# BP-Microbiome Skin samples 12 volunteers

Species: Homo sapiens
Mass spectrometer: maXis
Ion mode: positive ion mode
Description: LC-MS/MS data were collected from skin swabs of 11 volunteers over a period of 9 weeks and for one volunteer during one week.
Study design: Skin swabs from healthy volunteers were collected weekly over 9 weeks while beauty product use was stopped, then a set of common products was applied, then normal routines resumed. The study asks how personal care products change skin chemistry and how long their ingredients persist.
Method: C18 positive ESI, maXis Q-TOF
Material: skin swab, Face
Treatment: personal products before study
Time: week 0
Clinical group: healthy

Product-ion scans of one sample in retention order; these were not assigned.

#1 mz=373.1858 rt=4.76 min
93.073 (25), 111.046 (24), 123.118 (31), 147.062 (20), 154.169 (22), 155.103 (22), 157.085 (21), 173.078 (28), 200.146 (22), 240.229 (43), 247.151 (29), 263.157 (22), 270.244 (22), 341.651 (28), 349.233 (20), 353.260 (24), 371.234 (100), 373.186 (38)

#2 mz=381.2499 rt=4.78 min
125.094 (64), 158.907 (84), 203.019 (69), 213.083 (65), 248.996 (40), 257.110 (64), 277.902 (76), 300.332 (71), 301.136 (49), 302.880 (69), 307.081 (65), 323.140 (53), 335.113 (55), 350.237 (100), 350.668 (76), 363.266 (52), 363.300 (59), 366.257 (67)

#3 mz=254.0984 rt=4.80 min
82.026 (28), 133.082 (35), 139.076 (30), 157.023 (31), 171.931 (44), 172.097 (43), 186.985 (27), 194.087 (36), 200.129 (72), 212.199 (22), 214.985 (25), 224.065 (23), 229.993 (27), 237.148 (27), 238.260 (26), 239.145 (37), 245.959 (26), 254.101 (100)

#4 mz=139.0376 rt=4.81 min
84.956 (37), 95.059 (39), 102.973 (91), 116.985 (60), 120.979 (30), 121.034 (34), 121.970 (46), 139.041 (100)

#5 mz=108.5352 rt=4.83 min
77.999 (64), 87.001 (100), 87.931 (41), 96.009 (59), 97.031 (55), 99.125 (25)

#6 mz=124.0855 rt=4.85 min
88.021 (24), 88.950 (24), 91.025 (52), 100.036 (18), 101.012 (11), 105.001 (25), 107.936 (11), 109.009 (25), 109.038 (15), 124.086 (100)

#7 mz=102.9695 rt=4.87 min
79.019 (46), 79.526 (69), 88.019 (55), 88.523 (49), 90.524 (56), 97.027 (53), 99.531 (100)

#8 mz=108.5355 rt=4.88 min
87.003 (100), 88.023 (29), 90.947 (28), 96.005 (29), 97.025 (26), 97.920 (7), 98.017 (35), 99.948 (22), 106.030 (5)

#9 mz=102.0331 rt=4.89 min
79.016 (51), 88.023 (100), 95.028 (45), 97.030 (58)

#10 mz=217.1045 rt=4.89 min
87.054 (52), 156.075 (46), 159.085 (53), 172.889 (13), 175.097 (35), 177.092 (31), 192.953 (22), 194.941 (38), 194.977 (25), 197.014 (34), 200.090 (36), 217.103 (100)

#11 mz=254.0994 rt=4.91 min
80.951 (31), 97.107 (33), 112.075 (29), 130.092 (41), 161.870 (22), 162.014 (28), 172.096 (64), 173.096 (23), 176.027 (31), 177.023 (22), 187.120 (45), 194.049 (22), 197.804 (17), 210.967 (20), 232.981 (32), 235.119 (34), 237.135 (29), 254.100 (100)

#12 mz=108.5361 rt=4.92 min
86.007 (100), 87.006 (86), 96.009 (97), 100.076 (23), 103.918 (15), 105.015 (84)

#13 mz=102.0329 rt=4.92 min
79.018 (51), 84.957 (39), 88.022 (100), 97.027 (99), 100.030 (49)

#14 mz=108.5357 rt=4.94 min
87.004 (68), 93.021 (85), 96.007 (100), 98.014 (88), 98.985 (79), 106.032 (40)

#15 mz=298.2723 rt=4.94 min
93.067 (96), 111.078 (88), 125.134 (74), 181.018 (65), 200.199 (64), 221.221 (75), 239.040 (79), 240.230 (100), 240.271 (81), 240.906 (89), 257.248 (68), 262.255 (76), 275.253 (62), 279.233 (86), 280.234 (79), 280.264 (67), 280.287 (89), 281.186 (65)

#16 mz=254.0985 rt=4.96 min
87.052 (42), 111.966 (39), 135.964 (57), 141.069 (41), 153.126 (49), 164.017 (50), 168.149 (29), 172.095 (100), 173.098 (31), 177.158 (36), 181.119 (35), 195.935 (38), 196.779 (21), 212.004 (36), 214.007 (50), 235.171 (27), 243.056 (44), 254.102 (76)

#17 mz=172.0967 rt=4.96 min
98.975 (56), 114.098 (49), 130.970 (72), 130.992 (37), 131.969 (46), 148.972 (53), 149.007 (42), 154.127 (49), 154.967 (44), 155.140 (42), 163.036 (47), 172.100 (100)

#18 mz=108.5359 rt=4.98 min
77.999 (100), 87.000 (13), 89.962 (74), 93.054 (57), 98.010 (64)

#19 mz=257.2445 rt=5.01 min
87.044 (70), 89.057 (77), 90.949 (8), 91.013 (100), 97.105 (81), 121.099 (64), 141.132 (81), 173.153 (73), 174.104 (81), 175.097 (74), 213.074 (47), 239.151 (92)

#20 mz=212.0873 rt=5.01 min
82.024 (34), 98.979 (29), 107.087 (36), 130.087 (36), 133.038 (41), 133.082 (24), 133.961 (30), 157.025 (31), 166.981 (20), 172.072 (42), 183.145 (38), 187.099 (38), 187.976 (46), 193.998 (36), 195.118 (55), 195.149 (48), 200.087 (48), 212.086 (100)

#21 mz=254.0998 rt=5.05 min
87.044 (26), 95.084 (22), 111.119 (24), 115.998 (23), 132.889 (28), 133.093 (28), 134.966 (22), 136.930 (20), 151.108 (25), 172.095 (100), 173.093 (24), 175.044 (24), 194.075 (22), 195.101 (24), 213.019 (24), 213.925 (24), 227.126 (17), 231.013 (17)

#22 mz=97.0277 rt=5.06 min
87.005 (100)

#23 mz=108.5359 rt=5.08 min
90.133 (4), 97.025 (54), 97.515 (9), 98.511 (100), 108.532 (47)

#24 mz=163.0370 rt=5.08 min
107.044 (13), 116.071 (21), 119.051 (22), 120.052 (15), 143.993 (11), 148.164 (18), 163.036 (100)

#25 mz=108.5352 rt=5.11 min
83.980 (9), 87.004 (87), 96.006 (91), 96.019 (100)

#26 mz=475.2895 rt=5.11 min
101.060 (22), 107.079 (22), 125.094 (26), 211.133 (21), 229.149 (24), 284.952 (27), 304.915 (20), 309.105 (19), 336.034 (25), 336.191 (22), 355.030 (22), 404.462 (21), 417.833 (22), 431.300 (25), 439.189 (22), 456.264 (28), 473.321 (24), 475.283 (100)

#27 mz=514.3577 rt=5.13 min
171.136 (100), 199.073 (39), 212.129 (50), 223.111 (45), 263.141 (36), 313.138 (50), 316.188 (40), 319.356 (39), 358.903 (45), 450.252 (42), 456.177 (42), 486.668 (55), 491.707 (49), 498.088 (39), 498.330 (39), 500.016 (47), 511.780 (42), 514.363 (59)

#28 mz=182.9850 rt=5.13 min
97.963 (19), 105.034 (100), 106.039 (29), 113.960 (27), 116.972 (29), 141.958 (11), 156.973 (35), 157.145 (23), 159.969 (35), 165.039 (29), 165.096 (38), 173.020 (37)

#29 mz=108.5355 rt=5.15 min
79.018 (89), 87.002 (100), 97.878 (63), 98.014 (74)

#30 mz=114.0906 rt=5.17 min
97.062 (11), 114.090 (100)

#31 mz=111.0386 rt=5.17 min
79.019 (99), 97.028 (97), 98.957 (67), 100.012 (33), 111.037 (100)

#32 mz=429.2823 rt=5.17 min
111.078 (20), 152.166 (17), 162.972 (12), 174.005 (7), 184.034 (21), 224.104 (18), 245.131 (19), 266.960 (27), 287.192 (13), 314.881 (18), 316.078 (11), 387.223 (13), 418.292 (2), 429.280 (100)

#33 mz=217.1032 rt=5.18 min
93.877 (38), 144.103 (27), 172.096 (39), 175.110 (14), 181.090 (59), 195.099 (58), 199.997 (37), 206.987 (46), 217.105 (100)

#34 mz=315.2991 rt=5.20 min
99.042 (29), 111.111 (35), 129.056 (33), 149.058 (38), 187.116 (32), 207.033 (36), 237.077 (29), 244.922 (33), 244.991 (43), 254.248 (46), 255.242 (28), 257.078 (31), 276.076 (27), 281.253 (29), 296.230 (35), 299.068 (25), 299.183 (26), 315.301 (100)

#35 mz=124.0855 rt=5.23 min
82.029 (20), 86.909 (8), 87.041 (4), 87.087 (3), 109.036 (18), 124.086 (100)

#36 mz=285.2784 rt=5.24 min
95.084 (27), 111.088 (21), 124.943 (31), 139.111 (24), 191.214 (23), 202.105 (22), 204.060 (17), 206.116 (21), 209.106 (18), 219.966 (21), 225.066 (25), 225.974 (23), 240.228 (23), 243.112 (23), 264.265 (31), 265.167 (34), 268.303 (21), 285.281 (100)

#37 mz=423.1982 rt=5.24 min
89.059 (24), 134.010 (15), 171.148 (23), 181.120 (20), 211.889 (13), 219.892 (12), 244.055 (11), 288.923 (13), 319.221 (21), 328.083 (18), 341.233 (12), 345.037 (20), 351.839 (20), 361.196 (14), 370.091 (19), 386.308 (14), 410.651 (19), 423.199 (100)

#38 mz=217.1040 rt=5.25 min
87.046 (30), 115.983 (40), 121.095 (41), 135.112 (15), 158.081 (12), 162.103 (48), 194.993 (41), 199.095 (42), 217.101 (100)

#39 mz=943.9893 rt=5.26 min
146.092 (49), 201.114 (31), 249.118 (38), 476.126 (39), 504.815 (32), 535.295 (31), 617.387 (29), 633.615 (32), 732.850 (29), 767.691 (36), 816.212 (29), 820.636 (29), 824.000 (51), 838.950 (35), 915.167 (30), 930.021 (29), 936.964 (33), 943.996 (100)

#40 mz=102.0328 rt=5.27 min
79.020 (63), 88.002 (66), 88.022 (100), 96.995 (44), 97.029 (74), 100.004 (48)

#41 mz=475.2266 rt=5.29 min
98.101 (12), 123.076 (15), 125.096 (12), 212.098 (11), 222.895 (14), 227.141 (12), 245.134 (13), 249.107 (100), 249.966 (11), 250.112 (19), 275.169 (14), 291.198 (13), 309.203 (14), 334.182 (18), 360.920 (14), 402.099 (14), 409.178 (11), 416.027 (13)

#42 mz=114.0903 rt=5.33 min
104.934 (9), 114.090 (100)

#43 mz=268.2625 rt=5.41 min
95.082 (25), 97.103 (40), 101.075 (27), 121.097 (42), 129.065 (47), 172.102 (52), 173.125 (40), 175.139 (41), 188.175 (50), 191.179 (35), 192.084 (46), 193.188 (33), 194.084 (38), 207.173 (33), 217.104 (33), 257.139 (40), 259.049 (43), 268.259 (100)

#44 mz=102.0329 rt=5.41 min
88.022 (100), 88.118 (21), 99.092 (25)

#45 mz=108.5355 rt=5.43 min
98.014 (52), 98.510 (100), 99.011 (61)

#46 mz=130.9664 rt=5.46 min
99.015 (52), 106.030 (57), 109.029 (55), 110.116 (30), 110.843 (35), 111.021 (49), 112.018 (40), 113.964 (100)

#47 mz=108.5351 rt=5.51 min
77.997 (43), 88.027 (61), 90.947 (38), 96.013 (50), 97.027 (90), 98.012 (100)

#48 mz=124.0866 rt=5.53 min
90.017 (50), 100.030 (47), 107.949 (47), 124.085 (100)

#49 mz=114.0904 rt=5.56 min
88.015 (2), 114.091 (100)

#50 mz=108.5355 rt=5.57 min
98.010 (100), 99.877 (22), 106.010 (98), 106.032 (78)

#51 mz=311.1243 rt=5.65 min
142.937 (39), 169.063 (14), 193.118 (18), 198.076 (10), 229.198 (12), 237.883 (12), 249.162 (14), 268.271 (11), 279.044 (12), 285.258 (21), 291.205 (9), 293.145 (14), 293.191 (21), 293.212 (27), 295.226 (28), 306.159 (12), 309.206 (11), 311.126 (100)

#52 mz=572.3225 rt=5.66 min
131.103 (16), 191.102 (19), 195.096 (19), 209.152 (14), 214.141 (21), 233.179 (22), 289.143 (100), 290.144 (16), 305.860 (15), 306.183 (15), 308.152 (17), 315.185 (21), 329.132 (16), 347.174 (16), 509.022 (16), 539.354 (20), 551.345 (17), 555.400 (16)

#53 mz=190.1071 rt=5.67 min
87.043 (27), 130.090 (63), 131.101 (35), 132.088 (31), 136.925 (54), 140.948 (30), 154.962 (14), 154.979 (13), 162.012 (31), 163.086 (34), 171.937 (34), 172.098 (32), 173.151 (36), 190.104 (100)

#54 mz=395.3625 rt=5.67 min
93.069 (52), 148.975 (35), 196.125 (45), 197.120 (42), 197.203 (93), 198.182 (38), 215.175 (40), 228.930 (85), 231.125 (42), 245.221 (42), 256.970 (38), 271.239 (44), 275.168 (47), 308.134 (51), 349.233 (37), 378.350 (39), 379.312 (90), 395.362 (100)

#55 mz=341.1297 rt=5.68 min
81.032 (28), 98.038 (41), 105.066 (30), 107.087 (38), 136.921 (34), 137.095 (30), 138.919 (69), 153.092 (29), 190.959 (32), 209.189 (38), 257.085 (40), 289.129 (26), 307.099 (37), 323.126 (42), 323.397 (41), 324.260 (36), 339.254 (34), 341.130 (100)

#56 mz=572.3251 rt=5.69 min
101.057 (13), 109.067 (18), 120.955 (17), 141.090 (14), 183.099 (13), 191.115 (18), 251.988 (15), 252.898 (13), 280.107 (14), 289.145 (100), 290.142 (26), 291.145 (25), 306.169 (17), 307.152 (13), 382.154 (18), 469.301 (16), 528.070 (14), 529.634 (14)

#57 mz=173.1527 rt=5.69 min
87.042 (44), 89.063 (40), 109.964 (35), 112.959 (36), 114.092 (46), 119.084 (46), 121.084 (41), 132.029 (58), 148.988 (65), 149.982 (100), 155.071 (50), 171.106 (34), 173.151 (68)

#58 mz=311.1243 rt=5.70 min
101.063 (7), 111.088 (12), 135.080 (9), 142.937 (9), 144.932 (9), 146.085 (10), 169.159 (11), 169.951 (12), 185.096 (8), 252.133 (9), 254.098 (8), 268.272 (7), 277.217 (8), 289.988 (9), 293.166 (8), 293.210 (7), 309.196 (8), 311.125 (100)

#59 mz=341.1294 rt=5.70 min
91.065 (41), 136.920 (33), 154.929 (97), 170.078 (53), 172.939 (29), 174.979 (45), 175.147 (40), 190.950 (82), 203.000 (52), 240.231 (29), 245.202 (34), 277.111 (31), 277.158 (42), 305.117 (32), 305.190 (31), 317.179 (38), 339.337 (36), 341.130 (100)

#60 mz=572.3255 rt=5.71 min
105.069 (32), 120.956 (23), 138.964 (24), 173.078 (30), 190.953 (23), 227.126 (29), 235.074 (30), 286.172 (24), 289.143 (100), 290.151 (46), 307.159 (27), 323.201 (25), 373.177 (30), 384.221 (33), 399.199 (24), 451.194 (31), 475.949 (23), 493.220 (24)

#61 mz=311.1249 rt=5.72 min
101.053 (10), 142.936 (21), 144.937 (7), 149.017 (14), 156.011 (9), 177.065 (10), 201.854 (8), 204.020 (7), 227.954 (15), 235.870 (8), 268.260 (12), 277.207 (10), 293.189 (11), 294.215 (9), 295.225 (23), 296.274 (13), 309.210 (20), 311.126 (100)

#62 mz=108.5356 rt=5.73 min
77.342 (5), 87.009 (53), 88.025 (60), 98.511 (100), 99.510 (49)

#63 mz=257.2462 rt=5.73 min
81.071 (64), 103.071 (63), 121.089 (64), 157.100 (63), 170.968 (48), 173.156 (69), 180.890 (69), 191.938 (59), 193.155 (47), 240.238 (62), 257.243 (100)

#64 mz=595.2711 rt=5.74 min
109.094 (20), 133.082 (21), 142.934 (56), 158.960 (17), 191.110 (20), 193.121 (17), 222.263 (15), 254.097 (17), 311.127 (100), 313.119 (20), 330.147 (18), 331.122 (15), 337.272 (21), 355.225 (23), 385.161 (15), 448.255 (17), 593.082 (16), 595.271 (79)

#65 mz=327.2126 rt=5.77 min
109.115 (4), 135.952 (11), 170.906 (2), 206.127 (10), 249.225 (5), 268.127 (8), 269.177 (5), 277.217 (10), 281.203 (8), 285.285 (13), 291.201 (10), 300.257 (8), 310.179 (7), 311.129 (8), 321.210 (8), 322.822 (8), 325.087 (8), 327.215 (100)

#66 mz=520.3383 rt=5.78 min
104.105 (12), 173.072 (17), 177.110 (13), 177.158 (18), 184.071 (100), 198.154 (20), 199.166 (22), 235.004 (13), 243.158 (13), 341.134 (25), 348.212 (14), 433.711 (16), 435.215 (12), 436.269 (18), 459.687 (14), 474.089 (12), 503.369 (16), 520.334 (84)

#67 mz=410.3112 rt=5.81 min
89.065 (7), 101.059 (5), 133.089 (4), 134.083 (4), 138.100 (6), 145.047 (5), 149.099 (7), 179.041 (4), 199.169 (100), 199.199 (4), 199.803 (7), 200.174 (30), 200.224 (6), 331.176 (6), 347.219 (4), 393.239 (5), 393.289 (16), 394.284 (13)

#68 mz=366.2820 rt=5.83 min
80.947 (13), 117.090 (15), 133.105 (17), 139.116 (13), 153.053 (11), 161.092 (11), 172.947 (14), 199.168 (100), 200.169 (24), 217.188 (12), 255.134 (14), 267.259 (13), 270.185 (11), 320.299 (14), 330.066 (13), 348.246 (11), 351.265 (14), 364.096 (13)

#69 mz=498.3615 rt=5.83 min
151.121 (8), 153.048 (9), 153.085 (12), 172.094 (12), 199.168 (100), 200.166 (39), 275.195 (9), 295.184 (8), 328.206 (9), 338.064 (9), 338.173 (14), 427.457 (10), 458.166 (10), 461.304 (9), 481.333 (11), 483.349 (10), 494.550 (9), 498.361 (24)

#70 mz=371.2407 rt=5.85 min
111.040 (18), 153.062 (16), 175.150 (19), 185.082 (20), 195.043 (19), 227.126 (11), 231.058 (16), 256.948 (13), 268.266 (29), 274.911 (18), 281.153 (20), 310.211 (15), 331.205 (12), 344.930 (13), 363.925 (14), 367.183 (11), 369.352 (19), 371.239 (100)

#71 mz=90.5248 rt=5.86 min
86.026 (32), 88.021 (100), 88.540 (9), 88.748 (7)

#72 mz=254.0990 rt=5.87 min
109.100 (40), 129.087 (36), 141.123 (26), 154.122 (37), 157.125 (26), 157.891 (54), 167.107 (33), 172.093 (95), 173.099 (34), 191.113 (32), 194.077 (48), 200.202 (28), 213.917 (36), 217.183 (30), 219.120 (32), 235.199 (23), 236.224 (44), 254.098 (100)

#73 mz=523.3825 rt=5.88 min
99.081 (94), 115.074 (43), 117.091 (41), 157.121 (100), 215.159 (64), 233.166 (46), 273.217 (38), 335.230 (40), 356.932 (49), 387.141 (42), 388.217 (36), 403.093 (40), 416.031 (36), 417.512 (42), 498.506 (37), 503.333 (62), 507.261 (39), 513.166 (40)

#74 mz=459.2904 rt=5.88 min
119.087 (43), 133.082 (49), 152.994 (39), 194.109 (46), 268.124 (51), 293.080 (53), 318.742 (54), 352.320 (88), 353.321 (43), 385.203 (34), 398.674 (34), 403.288 (37), 405.683 (41), 407.062 (62), 411.159 (47), 437.237 (65), 457.395 (44), 459.285 (100)
